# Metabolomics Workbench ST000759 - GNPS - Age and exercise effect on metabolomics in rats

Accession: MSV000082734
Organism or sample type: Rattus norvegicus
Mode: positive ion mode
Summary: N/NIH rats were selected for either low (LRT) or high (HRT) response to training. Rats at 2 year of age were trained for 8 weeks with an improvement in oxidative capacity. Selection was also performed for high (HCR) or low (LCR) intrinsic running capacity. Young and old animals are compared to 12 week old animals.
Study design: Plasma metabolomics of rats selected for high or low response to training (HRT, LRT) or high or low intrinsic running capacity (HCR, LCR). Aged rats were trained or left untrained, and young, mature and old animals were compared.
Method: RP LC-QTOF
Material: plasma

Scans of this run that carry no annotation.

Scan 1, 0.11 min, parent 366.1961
strong (30-100%): 279.0804	88.1087
medium (5-30%): 349.2761	201.0336
weak (0-5%): 331.9362	324.1867	306.0543	282.1739	243.9785	236.9695	223.0896	139.0147	84.0787

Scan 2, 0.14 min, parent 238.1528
strong (30-100%): 196.1346	196.0967	88.1097	84.0768
medium (5-30%): 221.1462	221.1237	221.0869	196.9071	193.1536	179.0713	164.0607	160.0301	159.9922	155.0746	154.0916	154.0535	137.0671	137.0254	127.0802	112.0461	109.0364	99.9774	99.0132	98.9718	87.0420	85.0385	59.0482
weak (0-5%): 151.1171

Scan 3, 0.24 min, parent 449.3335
strong (30-100%): 59.0603
medium (5-30%): 389.0154	388.9786	366.1859	344.9715	328.9601	328.8961	283.0007
weak (0-5%): 388.9583	326.9996	88.1079

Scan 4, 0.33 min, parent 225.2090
strong (30-100%): 102.1234
medium (5-30%): 193.0767	88.1086	60.0807
weak (0-5%): 207.0925	183.1046	166.0393	165.0783	151.0485	151.0219	105.0270

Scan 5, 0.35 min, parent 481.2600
strong (30-100%): 481.2569	316.9200	300.9460	218.9427	136.9403
medium (5-30%): 398.9225	382.9491	316.9814	284.9731	234.9178	202.9699
weak (0-5%): 399.0467	324.8864	314.9825	166.9464	152.9743	120.9650	112.9001

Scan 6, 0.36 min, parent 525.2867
strong (30-100%): 525.2833
medium (5-30%): 442.9037	360.9579	278.8984	262.9240	114.8935
weak (0-5%): 443.0317	442.9604	426.9271	361.0921	360.9105	345.0030	344.9887	302.9454	300.9434	292.8724	284.9691	278.9563	270.8275	260.9286	218.9476	202.9706	180.9686	166.9503	136.9410	120.9648	112.8962	98.9200

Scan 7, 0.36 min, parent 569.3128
strong (30-100%): 569.3044
medium (5-30%): 307.0145	306.9119	166.9466
weak (0-5%): 509.2112	509.0958	495.2774	486.9955	486.8922	471.1528	471.0233	470.9243	470.9072	405.1693	405.0291	330.9538	322.8872	314.9825	300.9495	292.8738	284.9726	278.8997	276.9001	218.9449	202.9728	150.9762	114.8932	112.8953

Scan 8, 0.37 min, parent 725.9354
strong (30-100%): 666.1827	627.9546	627.8793	316.9244	294.8753	292.8752	218.9442	136.9395	114.8944	112.8958
medium (5-30%): 725.9371	651.9165	643.9551	643.8924	548.7791	545.8386	529.9679	529.8475	496.8948	460.8902	349.9211	332.8988	314.9820	308.8463	293.8842	276.8990	270.8274	234.9180

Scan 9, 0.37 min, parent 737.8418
strong (30-100%): 737.8351	294.8734
medium (5-30%): 678.0334	677.8825	639.8727	639.8453	557.9005	557.8564	556.8467	541.8856	540.8729	475.8640	472.8568	458.8753	456.8875	398.9281	332.8881	316.9243	300.9487	295.8820	293.8760	292.8772	278.9026	276.8982	218.9447	136.9404	114.8930	112.8977

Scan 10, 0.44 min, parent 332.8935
strong (30-100%): 332.8965	234.9179	136.9390
medium (5-30%): 273.1121	270.9297	251.1122	188.9367	176.8713	168.9474	160.9056
weak (0-5%): 315.2060	297.2227	273.0927	251.0950	144.9025

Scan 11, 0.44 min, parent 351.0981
strong (30-100%): 351.0980
medium (5-30%): 268.9980	186.9950	112.8940	104.9932
weak (0-5%): 334.0966	315.0757	313.1022	291.0446	288.9123	269.0933	268.8340	268.0883	252.9249	190.9295	176.8708	162.8999	160.9050	160.8973	144.9259	136.9386	59.0604

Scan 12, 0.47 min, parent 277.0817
strong (30-100%): 277.0848
medium (5-30%): 217.0831	157.0209	112.8960	98.9767
weak (0-5%): 232.0744	217.0490	217.0403	203.0873	189.0886	180.0966	160.9025	157.0508	156.9808	128.9330
